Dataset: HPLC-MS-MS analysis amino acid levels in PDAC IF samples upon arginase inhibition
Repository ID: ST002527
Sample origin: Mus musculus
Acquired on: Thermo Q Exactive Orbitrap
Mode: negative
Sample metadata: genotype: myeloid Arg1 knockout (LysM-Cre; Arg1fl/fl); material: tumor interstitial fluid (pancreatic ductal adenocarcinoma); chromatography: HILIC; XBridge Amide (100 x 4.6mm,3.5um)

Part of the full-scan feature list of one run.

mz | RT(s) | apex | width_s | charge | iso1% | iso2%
337.0545 | 498 | 2.9e5 | 13 | - | - | -
168.0185 | 498 | 2.8e5 | 9 | - | - | -
89.0154 | 498 | 2.7e5 | 20 | - | - | -
371.0837 | 498 | 2.4e5 | 11 | - | - | -
366.1097 | 498 | 2.2e5 | 7 | - | - | -
95.0137 | 498 | 2.2e5 | 11 | - | - | -
264.0579 | 498 | 1.8e5 | 9 | - | - | -
89.4180 | 498 | 1.8e5 | 10 | - | - | -
83.0142 | 498 | 1.6e5 | 20 | - | - | -
315.0414 | 498 | 1.2e5 | 12 | - | - | -
300.0760 | 498 | 9.3e4 | 6 | - | - | -
222.0619 | 498 | 9.3e4 | 11 | - | - | -
107.0349 | 498 | 7.7e4 | 9 | - | - | -
200.0565 | 498 | 6.6e4 | 6 | - | - | -
427.1275 | 498 | 6.6e4 | 6 | - | - | -
283.0300 | 498 | 6.3e4 | 9 | - | - | -
94.9906 | 498 | 6.2e4 | 31 | - | - | -
178.8043 | 498 | 5.6e4 | 10 | - | - | -
94.9250 | 498 | 4.3e4 | 26 | - | - | -
207.0510 | 500 | 2.5e5 | 26 | - | - | -
359.1199 | 500 | 2.1e5 | 9 | - | - | -
195.0397 | 500 | 1.4e5 | 11 | - | - | -
321.0809 | 500 | 1.4e5 | 13 | - | - | -
283.1035 | 500 | 1.2e5 | 10 | - | - | -
88.9374 | 500 | 1.1e5 | 26 | - | - | -
97.0293 | 500 | 7.7e4 | 9 | - | - | -
304.0825 | 500 | 4.6e4 | 6 | - | - | -
242.0518 | 501 | 3.6e5 | 11 | - | - | -
120.0124 | 501 | 2.8e5 | 16 | - | - | -
383.1004 | 501 | 1.7e5 | 9 | - | - | -
187.1090 | 501 | 1.1e5 | 10 | - | - | -
197.0067 | 501 | 9.9e4 | 7 | - | - | -
156.0014 | 501 | 9.2e4 | 29 | - | - | -
179.0447 | 501 | 8.7e4 | 9 | - | - | -
238.9937 | 501 | 6.9e4 | 17 | - | - | -
134.9435 | 501 | 6.8e4 | 19 | - | - | -
245.1141 | 501 | 6.7e4 | 6 | - | - | -
100.0404 | 501 | 6.6e4 | 57 | - | - | -
286.0599 | 501 | 5.8e4 | 7 | - | - | -
172.9581 | 501 | 5.7e4 | 21 | - | - | -
